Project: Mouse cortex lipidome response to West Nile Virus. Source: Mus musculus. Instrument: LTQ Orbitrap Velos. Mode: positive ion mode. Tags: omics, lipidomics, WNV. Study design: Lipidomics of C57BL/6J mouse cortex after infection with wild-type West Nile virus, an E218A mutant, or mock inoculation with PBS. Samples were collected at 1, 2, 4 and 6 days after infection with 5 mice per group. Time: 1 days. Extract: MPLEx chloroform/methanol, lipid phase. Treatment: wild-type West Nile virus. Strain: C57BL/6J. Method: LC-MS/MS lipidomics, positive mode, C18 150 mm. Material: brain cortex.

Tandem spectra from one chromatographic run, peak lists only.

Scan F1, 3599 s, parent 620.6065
<pre>
603.579 (13)
602.578 (80)
575.580 (100)
433.247 (6)
364.309 (11)
363.352 (10)
356.298 (10)
313.326 (13)
290.274 (5)
</pre>

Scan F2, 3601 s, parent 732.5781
<pre>
369.326 (32)
368.324 (49)
367.320 (27)
366.266 (5)
365.264 (7)
364.259 (4)
341.295 (7)
340.293 (13)
339.288 (7)
184.073 (100)
</pre>

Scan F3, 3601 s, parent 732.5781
<pre>
714.607 (47)
713.650 (9)
418.431 (4)
394.297 (16)
393.312 (32)
392.261 (22)
391.277 (4)
369.289 (16)
368.344 (30)
367.284 (20)
366.272 (47)
365.244 (100)
364.264 (77)
340.413 (5)
184.044 (20)
</pre>

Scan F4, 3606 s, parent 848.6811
<pre>
184.073 (100)
167.980 (9)
</pre>

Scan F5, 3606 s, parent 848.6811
<pre>
848.685 (100)
834.073 (1)
830.775 (1)
805.659 (2)
775.004 (1)
725.488 (1)
707.578 (1)
667.792 (1)
607.894 (1)
566.233 (1)
510.327 (1)
410.337 (1)
184.030 (2)
</pre>

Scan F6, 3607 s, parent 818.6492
<pre>
775.579 (9)
186.079 (10)
185.015 (27)
183.983 (100)
</pre>

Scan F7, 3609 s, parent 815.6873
<pre>
797.700 (33)
756.470 (6)
186.072 (13)
185.029 (30)
183.973 (100)
</pre>

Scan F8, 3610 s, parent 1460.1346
<pre>
980.887 (21)
952.946 (12)
730.597 (100)
589.570 (18)
392.262 (24)
367.287 (5)
364.233 (12)
339.289 (5)
</pre>

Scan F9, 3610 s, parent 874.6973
<pre>
857.039 (16)
815.691 (39)
814.544 (100)
789.689 (8)
785.467 (17)
750.449 (9)
747.507 (11)
740.030 (20)
738.545 (17)
733.549 (11)
716.973 (22)
689.560 (32)
632.426 (11)
617.545 (9)
602.751 (9)
587.433 (9)
512.219 (9)
510.281 (9)
465.445 (17)
435.402 (15)
240.960 (10)
184.103 (10)
</pre>

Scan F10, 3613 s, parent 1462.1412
<pre>
1321.238 (5)
982.890 (18)
981.988 (20)
980.887 (6)
954.937 (8)
953.685 (5)
732.700 (53)
731.627 (100)
730.661 (63)
712.671 (5)
591.690 (11)
590.654 (13)
589.674 (7)
565.709 (4)
394.371 (6)
393.330 (19)
392.295 (32)
340.180 (10)
339.344 (10)
</pre>

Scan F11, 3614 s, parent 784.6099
<pre>
643.594 (9)
601.515 (6)
579.534 (6)
359.313 (4)
266.275 (7)
265.272 (20)
264.268 (23)
185.077 (8)
184.073 (100)
146.982 (23)
124.999 (4)
</pre>

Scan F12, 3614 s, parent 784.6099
<pre>
725.484 (9)
686.654 (7)
622.646 (45)
621.629 (13)
620.760 (8)
606.671 (10)
605.870 (7)
604.618 (100)
603.887 (35)
602.797 (14)
519.318 (4)
357.432 (4)
184.071 (5)
</pre>

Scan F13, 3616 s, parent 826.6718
<pre>
783.527 (22)
703.569 (4)
685.615 (41)
685.518 (12)
684.599 (5)
683.590 (4)
487.221 (11)
335.332 (7)
185.076 (8)
184.073 (100)
164.008 (19)
121.101 (4)
120.966 (17)
109.101 (5)
97.101 (5)
95.085 (8)
</pre>

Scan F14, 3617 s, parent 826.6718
<pre>
808.771 (19)
784.573 (14)
783.565 (57)
703.682 (8)
685.745 (100)
685.031 (33)
683.718 (16)
505.148 (7)
442.321 (9)
407.161 (5)
184.908 (4)
184.085 (8)
</pre>

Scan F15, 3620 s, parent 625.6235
<pre>
607.649 (56)
605.568 (10)
580.666 (7)
569.547 (10)
567.738 (100)
566.660 (15)
563.301 (8)
527.557 (8)
382.364 (6)
372.418 (6)
369.703 (14)
359.114 (7)
356.126 (6)
341.384 (7)
340.376 (9)
339.322 (47)
327.136 (8)
313.138 (5)
284.183 (11)
250.279 (5)
249.283 (7)
201.148 (8)
</pre>

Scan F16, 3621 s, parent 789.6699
<pre>
771.632 (12)
186.044 (11)
185.034 (28)
184.015 (100)
</pre>

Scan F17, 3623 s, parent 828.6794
<pre>
811.556 (14)
810.714 (100)
785.630 (60)
769.673 (20)
765.958 (5)
705.538 (9)
687.755 (35)
686.983 (8)
685.599 (13)
535.406 (4)
184.074 (10)
</pre>

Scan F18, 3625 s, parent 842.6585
<pre>
787.390 (6)
184.001 (100)
</pre>

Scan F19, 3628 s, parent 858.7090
<pre>
852.451 (5)
675.714 (5)
673.518 (8)
651.527 (8)
645.440 (5)
620.598 (14)
604.599 (8)
602.584 (48)
590.585 (16)
505.560 (5)
482.541 (5)
404.379 (5)
282.279 (14)
264.268 (100)
252.268 (13)
207.998 (27)
206.997 (5)
185.931 (5)
184.072 (9)
144.057 (5)
121.161 (5)
93.883 (5)
</pre>

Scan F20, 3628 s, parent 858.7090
<pre>
800.719 (14)
782.662 (100)
620.685 (13)
</pre>

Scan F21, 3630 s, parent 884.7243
<pre>
799.520 (4)
714.303 (6)
646.614 (16)
634.284 (6)
630.620 (8)
628.603 (41)
616.605 (9)
508.994 (5)
466.817 (5)
448.532 (5)
386.304 (6)
300.369 (5)
291.330 (5)
282.278 (14)
264.268 (100)
252.268 (17)
212.076 (5)
209.918 (4)
203.011 (4)
98.978 (5)
97.092 (5)
</pre>

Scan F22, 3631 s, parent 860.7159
<pre>
843.676 (4)
802.857 (11)
801.744 (15)
784.787 (100)
783.979 (10)
675.571 (10)
640.843 (7)
622.746 (6)
621.838 (5)
620.553 (8)
604.900 (5)
</pre>

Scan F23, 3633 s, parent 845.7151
<pre>
186.077 (18)
185.077 (28)
184.073 (100)
</pre>

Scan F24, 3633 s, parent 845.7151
<pre>
827.780 (80)
803.603 (22)
802.550 (17)
785.578 (18)
703.634 (34)
664.895 (10)
635.201 (14)
591.632 (9)
551.456 (20)
531.653 (11)
482.364 (21)
187.027 (22)
186.063 (56)
184.090 (100)
</pre>

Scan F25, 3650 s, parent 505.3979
<pre>
487.479 (100)
477.340 (8)
451.426 (12)
431.500 (8)
335.216 (13)
317.360 (4)
293.239 (18)
275.163 (8)
253.004 (5)
</pre>

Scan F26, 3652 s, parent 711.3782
<pre>
695.254 (5)
694.451 (77)
693.775 (26)
692.779 (6)
684.743 (5)
666.465 (70)
665.456 (5)
614.798 (6)
609.511 (6)
591.550 (9)
577.460 (8)
549.593 (17)
548.648 (5)
531.548 (6)
530.696 (21)
473.498 (5)
425.184 (7)
395.782 (5)
339.926 (29)
337.374 (100)
319.370 (32)
296.107 (5)
</pre>

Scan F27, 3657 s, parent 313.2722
<pre>
257.208 (100)
239.231 (90)
165.160 (7)
151.186 (8)
139.162 (4)
137.082 (14)
125.105 (9)
123.161 (20)
111.021 (7)
109.100 (24)
97.110 (13)
95.099 (26)
85.095 (8)
83.084 (17)
71.079 (6)
</pre>

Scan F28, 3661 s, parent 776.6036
<pre>
776.609 (12)
758.638 (7)
635.651 (100)
634.636 (12)
633.647 (7)
392.273 (31)
385.266 (10)
</pre>

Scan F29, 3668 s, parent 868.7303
<pre>
810.710 (62)
793.414 (5)
792.695 (100)
648.698 (10)
630.675 (12)
183.993 (6)
</pre>

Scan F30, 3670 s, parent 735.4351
<pre>
719.444 (34)
718.408 (25)
380.349 (69)
379.354 (47)
371.125 (4)
362.368 (27)
361.443 (13)
322.925 (8)
321.944 (22)
185.019 (20)
183.980 (100)
</pre>

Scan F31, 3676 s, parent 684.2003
<pre>
429.088 (6)
418.995 (9)
400.984 (12)
359.028 (100)
355.070 (30)
342.997 (4)
341.017 (56)
324.986 (8)
299.061 (20)
285.009 (41)
281.051 (14)
239.095 (21)
225.043 (42)
223.063 (6)
221.084 (41)
167.055 (13)
149.045 (49)
</pre>

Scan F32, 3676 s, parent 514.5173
<pre>
495.466 (33)
486.564 (26)
478.767 (43)
472.750 (100)
471.374 (28)
428.446 (30)
406.444 (40)
401.992 (24)
353.396 (14)
150.085 (28)
145.095 (32)
111.121 (21)
</pre>

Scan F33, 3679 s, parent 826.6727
<pre>
826.664 (100)
184.073 (86)
</pre>

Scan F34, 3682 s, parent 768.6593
<pre>
606.688 (39)
605.691 (12)
604.703 (5)
590.682 (11)
589.721 (4)
588.655 (100)
587.664 (30)
586.662 (15)
266.255 (11)
265.255 (32)
264.250 (32)
</pre>

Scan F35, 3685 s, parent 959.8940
<pre>
957.743 (24)
950.734 (20)
944.513 (45)
942.232 (100)
919.822 (24)
900.483 (26)
898.183 (27)
875.634 (19)
870.799 (35)
824.828 (48)
818.474 (23)
773.786 (28)
652.539 (18)
649.055 (39)
647.543 (22)
628.662 (21)
623.954 (18)
479.277 (21)
392.821 (19)
371.154 (27)
357.109 (32)
348.187 (27)
</pre>

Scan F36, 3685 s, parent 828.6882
<pre>
462.331 (5)
185.077 (13)
184.073 (100)
124.999 (4)
</pre>

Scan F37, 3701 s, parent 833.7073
<pre>
816.668 (17)
775.629 (7)
747.530 (20)
649.632 (10)
627.726 (4)
185.074 (10)
183.966 (100)
</pre>

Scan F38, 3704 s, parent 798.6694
<pre>
636.627 (48)
635.652 (14)
634.625 (6)
620.657 (10)
619.684 (4)
618.667 (100)
617.708 (33)
616.652 (14)
606.670 (5)
</pre>

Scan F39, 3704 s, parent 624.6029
<pre>
496.919 (55)
475.020 (34)
454.714 (35)
441.380 (32)
396.810 (32)
257.903 (30)
239.091 (39)
225.044 (42)
221.084 (100)
129.029 (34)
</pre>

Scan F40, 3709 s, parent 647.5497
<pre>
630.664 (13)
629.593 (100)
577.486 (5)
576.592 (7)
575.466 (5)
393.906 (6)
385.429 (5)
362.313 (15)
361.677 (5)
360.375 (4)
344.424 (4)
343.262 (26)
342.345 (37)
341.419 (26)
289.269 (20)
288.214 (41)
287.162 (23)
271.214 (7)
270.293 (15)
269.229 (5)
204.079 (4)
203.176 (12)
</pre>

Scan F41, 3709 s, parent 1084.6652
<pre>
1068.348 (4)
1067.653 (100)
1011.780 (18)
</pre>

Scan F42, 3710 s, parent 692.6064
<pre>
675.606 (4)
674.725 (100)
656.846 (4)
</pre>

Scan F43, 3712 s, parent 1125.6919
<pre>
1107.795 (5)
1067.757 (38)
1012.136 (8)
1011.504 (100)
955.512 (68)
899.506 (32)
843.495 (5)
499.232 (6)
</pre>

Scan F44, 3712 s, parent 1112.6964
<pre>
955.516 (22)
899.453 (60)
843.391 (100)
787.330 (61)
731.266 (21)
675.205 (5)
</pre>

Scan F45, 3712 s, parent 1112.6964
<pre>
1067.660 (73)
1011.623 (100)
955.577 (37)
899.508 (6)
</pre>

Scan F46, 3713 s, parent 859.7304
<pre>
674.518 (33)
652.539 (18)
209.002 (6)
207.998 (100)
186.078 (16)
185.077 (22)
184.073 (86)
120.966 (24)
116.992 (4)
110.021 (4)
104.992 (4)
</pre>

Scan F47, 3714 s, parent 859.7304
<pre>
843.777 (6)
841.463 (62)
801.950 (8)
800.669 (11)
772.601 (56)
761.698 (17)
674.643 (100)
652.648 (14)
610.464 (8)
603.563 (6)
508.197 (7)
507.338 (56)
506.404 (76)
493.238 (6)
467.395 (37)
466.421 (62)
416.277 (13)
415.460 (28)
346.131 (11)
207.949 (31)
194.982 (6)
185.988 (6)
</pre>

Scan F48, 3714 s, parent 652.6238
<pre>
634.750 (100)
368.235 (12)
367.368 (23)
342.322 (74)
341.336 (72)
293.235 (8)
268.298 (6)
267.232 (8)
223.223 (8)
214.157 (7)
213.087 (9)
209.158 (8)
199.054 (7)
197.159 (10)
185.189 (8)
183.155 (6)
181.141 (6)
171.080 (10)
169.131 (8)
155.117 (9)
145.155 (7)
143.120 (6)
</pre>

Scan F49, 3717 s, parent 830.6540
<pre>
830.655 (41)
812.807 (12)
800.808 (5)
788.687 (6)
787.694 (100)
742.861 (7)
732.771 (4)
707.725 (6)
691.748 (4)
689.745 (7)
579.463 (5)
414.338 (24)
184.158 (10)
</pre>

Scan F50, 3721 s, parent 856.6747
<pre>
838.693 (15)
837.930 (7)
813.696 (17)
798.697 (7)
797.740 (100)
796.741 (19)
770.612 (6)
769.575 (50)
673.718 (8)
671.698 (6)
517.724 (4)
184.062 (42)
</pre>

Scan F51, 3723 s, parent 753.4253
<pre>
736.670 (92)
735.647 (79)
711.696 (11)
710.691 (21)
709.736 (100)
695.654 (72)
694.589 (65)
683.804 (18)
682.335 (16)
656.848 (14)
655.695 (37)
615.487 (50)
607.606 (18)
597.285 (36)
489.172 (25)
471.567 (14)
441.342 (19)
421.311 (21)
414.328 (11)
341.196 (24)
336.344 (18)
257.216 (25)
</pre>

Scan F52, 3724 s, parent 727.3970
<pre>
710.378 (95)
709.465 (34)
352.365 (56)
351.370 (100)
342.019 (15)
341.022 (13)
340.071 (20)
334.365 (15)
333.407 (29)
</pre>

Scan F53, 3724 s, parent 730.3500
<pre>
730.350 (35)
392.292 (16)
367.321 (17)
339.289 (100)
294.316 (6)
184.073 (9)
</pre>

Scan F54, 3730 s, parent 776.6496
<pre>
758.671 (75)
740.958 (12)
733.699 (18)
716.823 (50)
696.443 (21)
678.709 (45)
653.070 (59)
647.692 (15)
616.537 (11)
593.796 (29)
535.583 (11)
519.460 (23)
408.449 (18)
336.363 (69)
282.007 (16)
183.992 (100)
</pre>

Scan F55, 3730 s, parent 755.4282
<pre>
737.692 (73)
736.726 (66)
712.831 (29)
711.558 (50)
710.521 (16)
697.654 (91)
697.031 (63)
695.524 (85)
691.718 (20)
667.778 (37)
653.787 (37)
652.065 (23)
614.739 (76)
613.660 (31)
575.702 (31)
565.626 (20)
394.241 (17)
393.367 (100)
392.378 (63)
390.360 (18)
363.304 (28)
259.052 (17)
</pre>

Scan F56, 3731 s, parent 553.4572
<pre>
553.458 (100)
535.553 (5)
497.386 (9)
496.385 (3)
481.470 (2)
465.197 (1)
462.389 (1)
271.310 (1)
</pre>

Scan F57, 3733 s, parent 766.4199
<pre>
748.554 (14)
747.653 (43)
723.602 (67)
720.762 (12)
705.763 (21)
668.564 (39)
667.865 (16)
642.703 (38)
641.713 (96)
640.632 (11)
625.844 (36)
623.554 (22)
620.772 (28)
619.864 (34)
606.597 (15)
586.551 (55)
480.399 (16)
370.253 (11)
264.288 (38)
186.084 (25)
184.996 (15)
184.010 (100)
</pre>

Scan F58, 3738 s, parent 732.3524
<pre>
732.353 (55)
184.073 (100)
</pre>

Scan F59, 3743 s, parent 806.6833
<pre>
644.663 (36)
628.677 (11)
626.662 (100)
264.221 (38)
</pre>

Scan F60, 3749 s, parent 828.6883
<pre>
828.684 (100)
816.732 (3)
811.632 (3)
810.644 (15)
804.307 (2)
802.636 (1)
792.863 (6)
778.652 (3)
772.508 (3)
769.877 (4)
730.492 (5)
724.726 (1)
705.359 (3)
683.212 (2)
666.743 (4)
605.370 (1)
592.401 (1)
546.382 (3)
490.226 (3)
385.346 (3)
237.011 (1)
184.094 (8)
</pre>

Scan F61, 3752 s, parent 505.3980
<pre>
487.478 (100)
469.368 (9)
459.477 (6)
457.316 (7)
447.313 (11)
429.439 (14)
407.286 (11)
403.432 (12)
397.438 (14)
391.441 (12)
351.320 (19)
293.264 (20)
268.145 (17)
195.141 (18)
163.098 (17)
155.041 (17)
137.087 (27)
109.094 (8)
</pre>

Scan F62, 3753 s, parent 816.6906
<pre>
802.676 (18)
798.795 (31)
774.666 (8)
773.566 (22)
758.181 (7)
718.554 (19)
693.355 (10)
676.233 (11)
675.625 (24)
674.544 (15)
654.861 (8)
633.752 (9)
572.459 (12)
521.159 (8)
519.433 (5)
463.381 (4)
462.133 (5)
441.879 (12)
425.017 (4)
406.387 (7)
348.365 (6)
184.051 (100)
</pre>

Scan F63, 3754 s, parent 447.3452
<pre>
431.242 (5)
430.390 (7)
429.373 (10)
307.215 (22)
289.166 (100)
288.079 (6)
148.996 (8)
141.051 (77)
99.096 (9)
</pre>
